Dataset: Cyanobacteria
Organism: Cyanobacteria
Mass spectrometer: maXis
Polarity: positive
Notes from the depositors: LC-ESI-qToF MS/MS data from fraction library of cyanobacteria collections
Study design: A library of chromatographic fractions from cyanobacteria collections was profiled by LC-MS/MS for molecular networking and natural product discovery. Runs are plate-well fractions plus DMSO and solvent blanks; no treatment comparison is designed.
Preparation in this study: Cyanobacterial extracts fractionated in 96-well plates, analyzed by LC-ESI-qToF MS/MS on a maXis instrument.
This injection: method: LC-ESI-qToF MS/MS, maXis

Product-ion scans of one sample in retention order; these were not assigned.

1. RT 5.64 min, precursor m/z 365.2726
MZ,Relative
365.2674,100.00
363.2471,6.46
363.1618,1.46
348.2600,4.02
347.2575,18.24
337.2594,1.64
332.0282,1.51
329.2413,2.40
296.9487,1.28
287.2447,1.46
286.3145,1.46
277.2643,1.21
269.1424,1.16
263.1939,1.80
250.1886,1.14
229.0743,1.19
208.1521,1.35
203.0554,1.44
194.1300,1.71
191.1784,1.14
179.1502,1.28
179.1075,1.92
165.1233,1.42
165.0904,4.22
159.1051,1.19
152.0825,3.15
139.0746,2.05
106.0746,1.37

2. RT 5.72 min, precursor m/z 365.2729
MZ,Relative
365.2682,100.00
363.2460,14.78
355.1213,5.65
352.1834,5.02
351.1805,6.63
348.2598,14.43
347.3197,4.57
347.2588,18.27
337.1058,13.26
333.1713,11.65
316.6638,4.93
300.1783,4.57
295.2317,8.15
281.0449,5.02
269.1134,4.66
229.0656,4.57
208.1409,6.27
199.0778,4.93
194.1284,12.72
179.1051,5.91
165.0898,7.98
164.0000,5.02
163.1498,9.32
162.9454,12.63
152.0807,5.02
121.0026,4.57
115.0164,4.66
111.0387,4.66

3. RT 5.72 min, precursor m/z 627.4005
MZ,Relative
627.3945,65.82
625.3649,8.85
481.3021,6.11
472.2198,6.23
457.7816,6.11
421.2359,14.71
398.2433,6.48
396.2085,7.35
369.2181,10.60
369.1907,19.08
366.7223,7.73
363.1750,6.98
353.1947,9.23
352.1827,15.59
351.1827,62.11
349.1432,6.98
337.1657,6.11
335.2189,12.22
335.1801,7.98
334.1790,20.83
333.1744,100.00
318.2116,15.71
317.2073,54.88
304.2193,6.86
247.1322,6.23
213.0943,6.11
183.1233,7.60
153.0635,12.60

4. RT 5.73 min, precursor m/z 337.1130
MZ,Relative
337.1103,12.84
334.1773,10.83
333.1730,63.28
322.2453,11.01
321.2411,100.00
307.1736,10.27
296.1574,10.83
293.2431,14.67
291.2324,12.29
278.2199,13.57
277.2163,24.40
275.1906,13.76
258.2839,11.01
251.1626,11.01
239.1660,11.38
237.0990,10.46
225.1605,10.09
207.1367,9.72
207.0987,15.05
197.1537,11.74
187.1059,10.27
180.9691,11.38
177.1289,9.91
154.0623,11.01
149.1321,24.22
146.0061,10.64
135.1163,14.49
133.1046,11.01

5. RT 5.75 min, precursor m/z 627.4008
MZ,Relative
627.3935,78.71
625.3979,14.55
613.3754,11.27
540.2832,8.73
382.1922,9.09
369.2042,14.90
352.1435,9.45
351.1847,44.19
335.2257,29.81
334.2192,11.64
334.1785,31.08
333.1727,100.00
318.2107,15.09
317.2081,59.62
299.1208,8.73
277.2156,8.73
265.0998,8.73
247.0916,8.73
235.1663,10.36
231.0859,9.27
208.1094,9.27
203.1040,8.73
191.1017,9.09
183.1336,9.27
139.1107,9.27
128.0579,10.55
125.0912,9.45
107.0486,10.91

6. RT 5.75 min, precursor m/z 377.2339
MZ,Relative
377.2300,100.00
375.2537,9.66
375.2141,12.71
361.2597,5.97
351.1832,11.82
349.1732,6.35
348.2998,7.37
339.1937,6.23
338.6729,7.24
337.1911,6.99
335.2461,6.23
331.1654,6.35
329.1809,5.97
315.0581,5.97
313.1146,8.26
293.2067,8.51
283.0444,6.10
280.2654,5.84
252.1280,6.48
239.1692,6.86
223.1358,6.35
214.9783,6.35
207.0571,5.97
199.0739,5.97
179.0360,6.35
171.1152,5.97
164.9010,6.86
155.0878,6.73

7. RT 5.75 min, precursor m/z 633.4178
MZ,Relative
631.4186,8.65
631.3518,10.07
614.4009,6.00
613.4049,11.49
440.2736,5.09
421.2399,7.02
396.1770,5.09
357.2120,5.59
354.1823,5.19
352.1882,7.12
351.1836,6.00
343.2233,15.47
340.1927,25.95
339.1907,100.00
337.1985,4.88
335.2206,5.09
335.2095,5.29
334.2338,5.90
333.1660,7.22
321.0707,4.98
318.2078,10.99
317.2087,65.72
301.1956,5.49
291.1961,4.98
206.0045,5.09
203.1437,4.88
171.0580,4.88
128.0129,5.59

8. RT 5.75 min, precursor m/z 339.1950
MZ,Relative
323.2513,7.25
322.2444,28.44
322.1844,11.30
321.2416,100.00
320.0053,7.39
309.1757,8.09
303.2899,8.37
303.2306,20.08
299.1570,16.60
295.1789,7.39
293.2436,12.83
291.1408,7.25
275.1921,15.62
263.0977,7.53
258.1594,7.95
253.1348,7.39
239.1586,10.60
235.1053,8.23
229.1380,7.95
225.1397,6.84
181.9639,6.84
176.0632,7.25
161.0241,8.51
134.9799,6.84
133.0984,6.70
122.1042,8.23
119.0846,6.98
95.1160,9.48

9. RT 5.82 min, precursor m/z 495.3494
MZ,Relative
495.3430,100.00
493.3327,6.77
493.2906,7.45
482.0358,4.35
480.2546,4.93
479.3135,5.51
466.3283,6.67
463.2797,5.03
454.2723,4.35
449.2910,4.84
435.2348,4.45
416.1783,4.54
403.2553,5.80
369.1960,8.61
359.2260,4.25
352.1470,4.35
333.1706,5.61
318.2239,4.45
297.1755,4.25
253.1567,4.35
229.0505,5.32
209.1240,4.54
167.0882,5.22
149.0228,4.54
145.0673,4.25
139.0707,4.84
133.0078,4.35
123.0803,5.90

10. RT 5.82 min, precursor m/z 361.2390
MZ,Relative
359.2177,100.00
352.1507,13.03
348.7492,13.03
347.2557,32.02
345.2317,14.45
333.1320,15.58
313.1672,15.30
310.1210,13.31
301.1272,13.60
290.2244,15.02
282.1809,16.15
263.1362,13.03
262.1299,16.43
247.1978,16.72
237.1082,12.47
217.1246,12.47
215.1445,12.47
211.8845,15.58
209.1557,14.16
199.1495,13.89
183.0984,12.47
181.1110,15.87
166.0889,13.31
163.0779,13.31
139.1136,18.42
137.0922,12.47
137.0526,12.75
135.0839,13.31

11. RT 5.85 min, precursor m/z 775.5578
MZ,Relative
775.5493,4.85
773.4770,3.09
771.3696,2.70
664.3227,2.70
531.2859,2.81
519.3077,2.65
484.3469,6.06
483.3388,11.80
482.3315,43.82
482.0650,2.76
481.3284,100.00
480.3115,8.27
480.2722,3.31
479.3105,17.81
452.2428,3.09
369.2014,3.75
366.1470,3.14
351.1837,3.58
337.1970,2.65
321.2522,7.28
321.1954,3.64
320.2553,50.49
319.2174,4.30
318.2089,29.71
317.2082,87.99
235.0655,3.14
212.1512,2.70
173.1283,3.97

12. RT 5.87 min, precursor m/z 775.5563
MZ,Relative
775.5482,5.91
772.4902,2.50
500.3603,3.12
484.3499,2.01
483.3349,11.18
482.5163,2.23
482.3321,30.76
481.3278,100.00
480.3136,4.63
479.3080,13.48
477.2857,2.99
464.3185,2.23
403.2032,2.04
400.2831,2.50
365.1306,2.33
351.1790,4.93
335.1655,2.83
333.1694,5.75
321.2584,7.95
320.8959,2.10
320.2533,29.88
319.2145,5.13
318.2112,22.05
317.2080,73.34
214.1938,2.07
85.8925,2.07

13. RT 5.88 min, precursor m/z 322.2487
MZ,Relative
320.2553,100.00
320.1409,3.13
305.2509,2.93
304.7330,2.86
304.2441,3.53
303.2300,3.20
302.2102,2.86
298.1471,3.33
279.2098,3.86
273.1736,4.13
266.2803,2.93
263.1555,3.06
250.1604,2.86
232.0420,2.86
224.2065,2.93
207.1341,2.93
201.1711,3.06
185.1210,3.46
181.1216,3.00
167.0469,2.86
166.0914,3.66
151.1170,3.00
137.1061,2.93
135.0885,3.20
134.0495,3.46
133.1087,3.06
125.0554,3.06
107.0861,3.00

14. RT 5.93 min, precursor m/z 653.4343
MZ,Relative
651.3691,5.54
636.4028,3.62
635.3779,3.42
613.4984,3.83
601.3291,3.56
539.2519,3.49
527.3116,3.56
525.3180,3.49
520.5921,3.56
489.3256,3.69
377.2021,3.42
365.6826,3.49
361.2376,17.02
360.2204,5.06
359.2197,18.32
351.1874,6.70
341.1752,4.03
320.2450,5.26
319.2045,4.44
318.2122,22.90
317.2067,100.00
284.1704,3.49
222.9620,3.56
221.0375,3.62
201.1261,3.35
178.1795,3.83
143.0893,3.42
140.0748,3.90

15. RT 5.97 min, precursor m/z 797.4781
MZ,Relative
797.4677,100.00
795.4930,20.64
790.0878,10.85
685.4847,10.85
641.8986,10.64
548.2274,10.00
518.0388,11.70
499.3334,10.21
497.3255,11.91
493.3756,11.49
481.3296,24.68
479.3228,10.42
467.2251,10.42
460.3587,14.89
351.2477,10.21
345.2643,11.91
343.2216,35.33
337.2057,11.49
322.2629,11.28
320.2505,25.10
319.2119,10.42
303.2413,11.07
260.0880,11.07
248.1721,9.79
229.0476,12.98
179.0679,12.34
165.1209,9.79
163.0838,9.79

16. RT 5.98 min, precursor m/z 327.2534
MZ,Relative
310.3175,84.60
308.2973,75.37
297.1654,100.00
288.1533,63.06
286.1601,78.46
285.2888,79.96
279.1636,61.52
271.1481,67.70
257.2264,69.19
249.0916,66.15
248.1439,59.97
245.0841,61.52
229.1169,78.46
227.1449,70.74
219.0683,79.96
209.1011,61.52
206.1045,81.51
201.1572,75.37
183.1228,98.45
166.0505,61.52
163.0609,76.92
163.0127,70.74
157.1283,64.61
144.0862,61.52
143.0989,78.46
131.0845,64.61
121.0990,78.46
117.0553,61.52

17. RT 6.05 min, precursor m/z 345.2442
MZ,Relative
345.2404,100.00
343.2594,2.24
343.2237,8.72
329.2437,3.06
328.2338,2.28
327.2300,11.36
327.1725,1.29
325.2109,2.37
311.2964,0.83
283.1715,1.00
282.1476,0.80
281.9070,0.80
279.1502,0.89
273.2627,0.93
273.1914,0.79
239.2060,0.77
236.0246,0.85
205.1626,0.86
199.1384,0.77
192.0989,0.89
163.1522,0.91
141.9536,0.89
135.0123,0.79
129.0688,1.26
109.1031,0.79
99.0931,0.83
97.9158,0.88
73.0761,1.02

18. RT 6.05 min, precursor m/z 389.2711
MZ,Relative
387.2507,100.00
387.1638,24.33
386.1944,26.50
368.1529,41.65
367.1584,38.40
358.1180,25.41
349.1483,44.33
347.1677,45.43
343.2222,23.80
341.2083,24.33
338.1931,29.73
337.2063,26.50
333.1701,48.11
327.2157,24.86
311.2191,24.86
309.1721,24.33
307.2015,23.80
293.1886,24.86
224.0539,23.25
208.1639,23.80
181.1191,23.80
161.1303,29.20
160.0909,24.86
150.0720,27.58
137.1319,25.41
133.0974,49.21
121.0968,24.33
107.0918,25.95

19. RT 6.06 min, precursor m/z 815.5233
MZ,Relative
813.4466,62.86
657.2321,42.85
591.4142,38.58
589.8615,35.73
526.3491,56.44
523.3521,41.44
481.3182,52.85
476.8241,37.85
448.2605,38.58
433.1643,35.73
363.2660,42.14
361.2822,34.99
361.2285,62.86
358.2701,60.01
346.2431,39.29
345.2409,100.00
324.0983,35.73
318.2089,37.14
317.2070,37.85
315.6941,37.85
311.2051,36.43
307.1666,46.44
293.1852,37.14
253.0713,34.99
207.0856,38.58
190.1289,37.14
134.1073,45.00
133.0997,34.99

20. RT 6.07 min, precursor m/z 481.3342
MZ,Relative
479.3133,100.00
475.3088,17.82
440.3238,16.72
439.3174,26.90
432.8138,17.46
424.3182,16.00
421.3716,23.63
420.3018,18.19
405.1003,16.72
404.2875,19.28
401.6626,20.73
393.2629,16.36
383.2435,20.73
379.2177,20.73
364.2190,19.64
363.2625,16.72
344.0230,18.55
339.1846,17.10
309.2038,16.00
281.1858,18.19
279.1238,20.01
271.1253,21.46
262.1527,17.82
257.1818,18.92
200.9823,16.72
189.0986,17.82
149.1343,17.46
111.0869,19.64

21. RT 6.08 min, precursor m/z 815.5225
MZ,Relative
813.4727,52.47
812.5611,36.86
586.7338,36.17
585.7556,38.30
523.3229,56.01
513.3477,38.30
483.3278,36.17
481.3230,63.82
474.7753,34.75
467.3373,35.45
441.2097,41.12
429.2685,36.17
402.2572,34.75
389.2609,39.69
361.2328,100.00
358.2715,51.04
345.2353,54.58
339.1919,40.41
328.1887,35.45
317.2051,73.73
278.2199,34.04
275.1248,34.04
274.0761,41.84
243.1376,36.17
199.1020,36.17
163.1449,36.17
122.0822,39.01
45.9473,34.04

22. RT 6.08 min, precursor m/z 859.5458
MZ,Relative
859.5382,100.00
857.3425,7.61
855.5853,7.61
780.6400,8.23
659.4487,7.61
652.4146,10.10
645.3879,7.61
569.3087,7.45
565.3494,9.47
530.2455,10.10
525.3531,7.76
521.7101,8.54
448.2861,8.39
416.3331,7.76
402.3056,11.18
401.2730,8.54
401.1682,11.18
396.7199,9.94
385.2878,7.76
372.3120,8.07
371.1800,7.45
369.9157,11.02
361.2321,8.07
343.1967,7.92
339.1841,9.47
317.2096,10.10
195.0814,7.76
181.1487,8.54

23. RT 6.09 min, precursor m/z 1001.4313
MZ,Relative
1001.4263,23.78
909.5375,7.50
897.3841,6.77
726.2808,6.92
681.4228,6.92
665.3239,6.92
643.2637,12.39
639.2564,10.23
611.1890,6.92
558.3312,6.77
545.3561,6.77
543.3660,17.43
543.3083,7.50
542.3500,38.62
542.2883,7.50
541.4683,9.08
541.3464,100.00
537.1329,7.50
481.3294,30.98
453.1747,7.64
434.3305,8.94
393.2629,7.78
334.1756,7.06
326.2231,6.63
295.1242,6.77
291.1307,7.50
211.1293,6.92
158.0978,7.06

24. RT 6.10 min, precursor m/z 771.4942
MZ,Relative
771.4832,100.00
769.4688,5.18
768.4555,5.36
767.5627,5.62
636.4240,4.65
606.8320,4.30
482.3236,9.22
481.3224,10.53
479.3109,5.97
478.3002,7.55
477.2953,18.35
455.3123,7.90
437.3342,4.57
402.1687,4.39
392.7102,4.83
332.2566,4.30
329.1771,4.92
317.2067,25.54
266.1343,4.39
209.9797,4.57
201.0979,4.48
194.0818,4.21
189.0519,4.57
177.0574,4.83
163.1092,4.21
135.0469,4.65
121.1055,4.74
97.0630,4.39

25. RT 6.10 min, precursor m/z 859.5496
MZ,Relative
857.5098,88.19
855.5861,69.73
841.8843,64.51
679.3599,65.81
642.3977,89.49
560.3723,63.15
541.3478,100.00
489.8187,90.80
468.3613,63.15
467.3215,59.23
463.3140,64.51
453.5177,59.23
437.2302,78.93
433.2401,67.12
401.2691,60.53
400.2197,60.53
397.2827,68.43
372.2080,59.23
364.2871,59.23
361.2430,59.23
345.1829,65.81
339.1801,63.15
299.2204,57.89
243.1436,61.84
215.1329,63.15
189.1286,60.53
147.1169,67.12
145.0985,78.93

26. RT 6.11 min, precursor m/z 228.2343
MZ,Relative
228.2320,100.00
213.0798,9.09
212.1309,7.24
211.0742,8.08
210.1441,8.75
209.0838,8.08
208.1782,11.11
197.1102,7.57
195.0645,8.08
189.1015,8.08
189.0766,7.57
184.0287,8.42
181.1191,11.45
177.0998,8.92
176.0930,8.08
173.1309,8.25
172.1137,9.43
172.0954,7.24
163.0685,7.75
158.0877,10.27
153.0270,8.75
148.0647,9.77
141.1864,8.25
137.0410,7.91
130.0384,8.92
127.0217,9.09
102.0912,7.57
88.9723,10.94

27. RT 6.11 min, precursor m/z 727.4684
MZ,Relative
727.4591,100.00
725.4135,8.70
713.3105,6.34
556.2621,6.59
483.3695,7.09
446.1645,7.46
399.3363,6.09
396.1966,6.47
391.2435,13.68
383.2120,6.09
381.1344,6.09
365.2830,8.46
361.2272,6.71
360.8802,6.22
355.1787,7.46
341.2156,6.71
329.2385,6.09
319.1868,6.34
269.1265,6.34
263.1201,6.09
259.1462,7.09
240.9885,6.22
205.0856,7.09
191.1429,6.34
189.0957,6.71
125.1044,6.34
120.8560,6.22
109.0615,6.34

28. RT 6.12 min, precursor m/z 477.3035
MZ,Relative
477.2965,100.00
475.3254,4.55
468.8226,3.63
461.3347,3.96
460.3532,4.16
431.3222,3.43
428.0158,3.89
424.9866,3.63
376.4477,3.83
372.2236,3.17
350.2749,3.43
345.1979,3.96
343.6540,3.23
334.2338,3.36
330.2434,3.50
330.1819,3.96
277.2501,3.17
247.0948,3.89
243.2089,3.23
227.1810,3.63
227.1510,3.36
204.1122,3.23
183.1196,3.76
179.0919,3.76
173.0944,3.76
163.1449,3.43
158.9573,3.23
149.0958,3.30

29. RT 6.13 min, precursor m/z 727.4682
MZ,Relative
727.4583,100.00
725.3676,5.47
725.2968,4.14
724.4075,3.77
707.4760,3.08
696.0353,3.20
676.8261,3.20
641.3543,6.09
615.3289,3.89
541.8248,3.14
508.3545,3.20
486.3060,3.02
473.4968,3.02
462.3253,4.21
447.8773,3.45
391.2801,3.83
391.2486,4.27
389.2688,3.08
384.2312,3.58
377.2243,3.14
375.7337,3.96
319.2297,3.02
215.0992,3.08
200.0354,3.14
197.0851,2.95
195.0647,3.52
165.0340,3.08
135.1173,3.33

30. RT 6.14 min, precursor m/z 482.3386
MZ,Relative
482.3342,100.00
480.3144,33.54
480.2835,19.27
479.3101,38.19
463.3186,17.93
452.2727,16.28
443.8053,14.94
441.2974,15.95
440.2444,17.60
439.3254,26.58
439.2373,15.62
437.8174,15.28
402.1534,14.61
385.7020,19.60
376.1891,17.27
374.3076,14.61
343.6613,14.61
333.2194,14.61
330.2868,15.28
297.1826,20.26
255.1368,14.61
219.1336,15.28
211.1437,15.28
193.1044,16.61
161.0973,14.94
161.0193,14.61
147.0759,18.27
122.0580,14.61

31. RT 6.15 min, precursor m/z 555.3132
MZ,Relative
553.3169,61.38
552.3530,55.26
516.8123,44.74
511.3192,91.23
496.3111,84.20
493.2951,50.00
483.2475,41.23
482.3292,47.36
481.3253,98.26
476.3074,50.00
457.3676,49.13
441.2655,59.64
441.0175,41.23
440.2863,40.36
439.2534,100.00
385.2020,44.74
336.1724,42.10
305.1480,42.97
278.1405,44.74
267.1778,39.46
242.1982,44.74
241.0876,40.36
217.0494,40.36
159.1130,45.62
157.0985,41.23
156.0873,42.10
139.0756,42.10
119.0838,51.74

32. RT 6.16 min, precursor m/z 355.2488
MZ,Relative
355.2466,100.00
336.2600,6.39
335.2609,7.60
295.2831,9.16
292.2082,6.91
290.2180,10.53
290.1366,9.67
287.1509,6.91
286.1467,6.74
277.2185,7.77
251.1155,8.12
245.2182,6.91
240.1612,8.47
239.2001,6.74
229.1594,6.56
228.0639,6.74
221.1530,7.43
220.9410,7.08
216.9497,8.47
209.1070,7.08
209.0523,6.39
197.2081,7.77
196.9329,6.39
192.1211,6.74
185.1348,7.43
179.1453,7.60
159.0753,7.77
133.0998,8.64

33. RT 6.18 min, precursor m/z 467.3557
MZ,Relative
467.3495,100.00
465.3082,2.33
465.2658,2.93
464.2575,3.07
453.2921,1.80
449.3314,2.01
446.8460,2.08
446.3339,4.30
429.2437,1.90
414.3065,2.64
392.2649,1.80
387.2513,1.83
351.7253,2.26
349.2662,1.94
334.2301,2.19
332.6747,1.87
325.2492,1.97
321.2384,1.87
297.2272,1.87
285.0973,2.33
257.1498,2.15
240.9824,1.80
224.1512,1.80
219.1538,2.29
217.1959,2.36
151.1196,2.01
127.0554,2.15
122.0932,2.15

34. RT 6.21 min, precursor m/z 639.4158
MZ,Relative
639.4069,100.00
623.8297,2.54
599.2812,4.66
579.2612,2.45
568.3297,2.73
560.3254,3.25
553.2972,6.21
483.2779,2.35
463.2811,2.54
394.1978,2.45
362.1859,2.49
361.2382,3.20
361.2087,2.35
332.1521,2.73
332.0760,2.82
319.1585,2.45
317.2237,2.31
302.2232,2.54
301.1378,2.64
297.1791,2.40
280.1454,2.64
253.9587,2.45
216.9731,2.92
215.1418,3.53
201.1403,2.31
185.1375,2.73
173.1336,2.35
95.0908,2.87

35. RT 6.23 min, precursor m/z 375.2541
MZ,Relative
375.2494,100.00
359.2525,6.16
356.2510,6.30
341.1973,6.45
335.6651,6.16
335.1912,6.16
331.2784,8.02
328.1928,6.88
301.1430,10.46
298.9451,6.73
294.1982,6.02
293.2007,6.45
255.2129,6.59
251.0365,6.59
234.1297,6.02
233.0711,6.30
207.1658,6.16
205.0999,7.45
183.0958,8.17
177.1263,6.45
167.0393,6.16
162.0991,6.02
161.0894,6.02
149.1297,6.30
146.0951,8.02
133.1042,6.30
120.0151,6.59
63.9912,6.59

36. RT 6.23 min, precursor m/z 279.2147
MZ,Relative
276.1457,7.44
265.1433,8.26
259.1354,7.77
248.1375,7.44
247.1290,8.26
245.1494,6.77
244.1097,6.77
239.1352,7.77
231.1413,8.26
205.1911,6.94
205.0875,12.23
202.1152,6.77
187.1113,7.60
187.0048,6.77
186.0755,9.42
169.1108,7.60
169.0281,7.10
151.1489,7.60
150.0229,13.55
149.0233,100.00
147.1120,7.28
147.0131,7.93
145.0985,7.28
143.0869,6.77
137.1318,7.93
133.1015,30.08
121.0977,7.77
121.0267,7.28

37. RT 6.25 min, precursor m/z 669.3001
MZ,Relative
669.2913,100.00
667.4174,12.50
667.3717,14.94
653.3904,9.91
652.2678,12.50
651.2646,17.81
627.2191,8.48
623.2759,10.92
620.2580,16.96
619.2549,16.53
610.2765,8.62
593.2584,9.48
592.2582,20.26
591.2567,58.20
581.2766,10.35
576.2710,7.62
554.2877,10.78
535.2394,13.50
532.2065,12.79
519.2396,9.05
518.2057,8.76
507.2285,8.62
505.2227,9.91
491.1999,8.19
376.1926,7.90
345.2364,15.81
282.1609,7.76
140.0676,7.62

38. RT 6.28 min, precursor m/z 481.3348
MZ,Relative
479.5396,11.47
479.3125,100.00
472.3148,11.47
462.3248,13.53
462.1922,12.16
451.2190,11.47
443.3593,11.01
410.6587,15.14
405.7490,12.84
366.1659,10.78
363.3266,11.69
352.1245,11.47
347.2491,11.24
324.2486,11.01
321.2345,10.78
304.2265,11.24
298.1815,10.78
265.1481,11.24
251.2174,11.69
217.1224,11.01
189.1629,11.69
187.1494,11.24
165.0696,12.61
159.0801,12.61
149.1320,12.38
107.0897,12.16
105.0727,14.21
58.0736,11.47

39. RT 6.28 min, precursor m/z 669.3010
MZ,Relative
667.4276,61.59
651.2686,26.60
637.2977,30.05
623.3621,24.14
620.2587,50.74
619.2511,36.95
592.2647,36.95
591.3403,26.10
591.2630,100.00
581.2574,48.77
574.2527,25.62
565.2325,25.62
536.2227,42.36
519.2890,25.11
491.2109,25.11
467.3108,39.90
454.2443,25.62
382.2619,25.11
375.2460,40.87
370.2101,25.11
367.2445,25.11
355.1762,26.10
263.1750,25.62
249.1574,25.11
227.1361,24.14
133.1019,54.18
127.1069,24.14
97.0649,25.11

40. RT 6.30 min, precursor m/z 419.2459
MZ,Relative
419.2407,60.35
417.3210,6.02
417.2380,5.85
405.3261,7.88
404.3031,4.49
403.3088,7.20
364.6822,4.75
331.2421,4.49
327.2084,4.66
325.2470,6.52
319.2223,4.83
319.1855,5.68
318.1765,18.73
317.1719,100.00
312.1466,4.83
303.2084,5.34
233.1908,4.58
199.1118,10.51
198.1033,4.49
193.1651,4.58
177.1274,5.17
169.0993,6.44
159.1166,7.79
153.0684,4.66
147.1200,4.75
145.0457,4.41
137.0609,6.78
121.1011,5.68

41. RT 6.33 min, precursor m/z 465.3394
MZ,Relative
465.3358,100.00
463.8226,4.01
463.3022,49.44
462.3089,3.03
448.3167,5.50
447.3211,3.09
429.3094,2.81
426.2797,2.98
408.3302,5.38
407.3307,3.95
389.2707,3.32
383.2237,3.78
367.2789,2.86
337.1672,2.86
325.2496,4.30
323.2361,3.67
319.1991,2.75
267.2036,2.81
265.2033,2.92
253.1061,2.92
228.1598,3.49
222.1899,2.81
189.1696,3.61
169.0983,3.49
163.1117,2.92
158.1027,2.98
127.0359,2.98
109.0996,3.27

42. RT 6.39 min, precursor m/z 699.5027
MZ,Relative
498.2922,5.91
497.2974,6.94
487.8296,4.46
482.3284,10.20
481.3185,12.77
480.3188,10.20
479.8189,6.94
479.3193,17.05
478.8209,53.32
478.3194,100.00
477.7673,4.54
471.3239,12.77
470.8250,9.51
470.3204,13.37
468.3109,5.40
465.3264,6.77
461.8129,5.14
459.3426,4.88
452.3120,4.71
442.3573,8.31
441.3332,15.94
421.3261,4.63
407.3259,5.31
376.2620,4.97
343.1373,4.71
269.2015,4.46
221.1320,4.80
131.0502,5.14

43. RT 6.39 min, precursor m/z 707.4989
MZ,Relative
705.3759,6.17
703.4509,6.09
687.2599,6.50
587.3408,4.55
499.3387,11.05
498.9565,4.96
498.8264,6.41
497.2967,9.34
488.3219,5.12
487.3102,7.15
481.3265,9.26
480.8130,7.64
480.3106,6.74
480.2022,4.63
479.8191,14.54
479.3192,17.71
478.8207,48.58
478.3183,100.00
478.2590,6.99
469.3329,5.36
461.3224,4.63
441.3379,14.47
441.2133,4.71
375.2520,6.66
358.2157,4.47
315.1935,4.71
195.1006,4.63
177.1289,5.44

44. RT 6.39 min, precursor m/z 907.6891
MZ,Relative
903.5800,5.40
707.9974,5.84
691.9764,4.86
521.3203,6.12
482.3276,16.91
481.3230,27.51
481.0748,4.77
479.3195,6.38
478.8173,6.84
478.3197,11.33
467.3402,6.20
466.3361,33.81
465.3336,100.00
463.2281,5.66
453.2995,8.99
451.3182,5.58
451.2704,6.02
451.2020,5.58
448.2643,9.89
447.2714,8.18
445.2949,4.77
419.2519,4.95
367.0919,4.86
350.1889,7.20
335.1182,6.38
315.1567,4.86
301.1617,4.86
173.1308,4.68

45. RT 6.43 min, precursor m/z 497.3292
MZ,Relative
497.3231,100.00
495.3400,12.67
495.3071,20.40
486.3186,6.42
481.3181,5.29
480.6675,4.17
480.3209,20.92
479.3121,35.16
478.3208,9.03
455.3227,4.34
439.3116,7.98
438.3035,22.57
437.8502,4.34
437.3017,68.75
436.2992,4.25
422.8021,4.60
419.3634,4.25
393.2805,4.86
382.7600,5.21
363.3113,4.51
345.2307,4.25
341.1971,4.34
337.2171,7.98
225.1783,4.95
213.1233,4.43
201.0893,4.08
185.1346,4.77
160.1236,4.25

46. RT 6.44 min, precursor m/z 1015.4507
MZ,Relative
1013.6360,24.13
911.3775,33.93
825.3481,23.44
815.3198,26.23
740.3161,36.03
739.3109,50.70
729.2922,57.00
654.2844,29.73
653.3378,28.33
653.2755,93.74
643.2567,68.56
625.2397,40.21
567.2337,58.39
558.2322,45.10
557.2143,39.51
539.2067,39.51
516.7119,22.39
482.2057,38.48
481.1995,39.87
472.1918,34.98
471.1829,55.27
453.1739,38.81
395.1652,29.03
385.1473,47.20
367.1386,100.00
309.1314,25.53
299.1087,23.44
281.0947,40.91

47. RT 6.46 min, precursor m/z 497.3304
MZ,Relative
495.3366,9.41
482.3420,5.74
481.3187,8.26
480.3174,11.59
479.3124,56.15
469.2664,5.97
461.8203,5.28
461.4055,6.31
449.2809,5.62
439.3176,5.97
439.3034,5.51
438.3018,24.68
437.3018,100.00
436.2862,8.38
423.3371,5.97
414.7101,6.08
391.3509,5.28
337.2247,5.28
321.2119,7.46
292.1638,5.28
283.9122,5.28
277.1521,5.97
277.1223,5.97
259.1277,5.28
258.1529,11.25
158.1003,6.08
148.0478,5.85
117.0725,5.62

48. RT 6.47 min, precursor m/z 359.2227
MZ,Relative
357.2043,76.72
357.1771,63.36
357.1470,61.68
344.2297,60.01
341.1570,66.71
337.0742,61.68
329.2747,68.34
325.2459,70.02
323.1460,61.68
321.2133,48.37
319.2094,100.00
300.1405,78.35
297.1414,70.02
279.1884,50.00
278.1669,68.34
233.1198,78.35
229.0838,75.04
212.9899,83.38
196.1112,76.72
183.1497,63.36
177.1608,71.69
151.0756,86.68
145.0626,93.38
133.1043,76.72
109.1031,70.02
107.0919,91.71
95.0850,81.70

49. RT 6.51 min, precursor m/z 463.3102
MZ,Relative
463.3039,100.00
461.2993,19.59
457.2381,8.61
444.3629,8.42
419.3147,8.24
401.3473,8.24
389.2315,9.70
351.1618,9.34
337.1525,15.75
326.2624,10.99
313.2941,10.44
300.6819,9.70
283.2050,8.97
238.9690,8.97
221.0877,16.11
219.1389,8.61
197.0934,10.80
193.0683,9.34
189.1286,8.06
188.0708,10.44
185.1332,8.61
167.0882,8.79
163.1092,9.89
141.0587,9.70
135.1238,8.79
122.1019,9.89
111.1184,8.24
111.0785,8.79

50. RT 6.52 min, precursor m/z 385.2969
MZ,Relative
383.3952,49.38
383.3001,100.00
383.2243,50.62
365.3058,58.24
365.2625,80.99
355.1937,49.38
353.2198,49.38
325.2386,49.38
324.2559,55.70
323.1638,48.09
320.2366,58.24
319.2205,48.09
293.9661,48.09
274.7914,51.87
257.1816,51.87
255.2034,55.70
247.0977,55.70
246.0883,63.27
242.1020,48.09
227.1209,55.70
224.1046,59.48
217.0975,59.48
214.9957,48.09
207.1171,62.02
173.1335,53.16
149.1395,68.34
141.0658,54.41
121.1055,79.74

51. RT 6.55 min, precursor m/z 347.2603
MZ,Relative
347.2563,100.00
345.2811,1.49
345.2392,1.68
345.2006,2.52
345.0906,0.68
331.2455,0.70
330.2500,5.10
329.2442,17.02
327.1664,0.77
315.6837,0.76
307.2540,0.67
298.1372,0.74
297.1516,0.74
277.7754,0.63
277.1439,0.63
271.3200,2.81
270.3141,6.20
264.1544,0.73
228.0277,0.61
224.7390,0.63
219.7995,0.69
175.2113,0.64
167.0780,0.68
154.9431,0.71
152.1171,0.95
146.1024,0.63
121.0998,0.67
118.0748,0.74
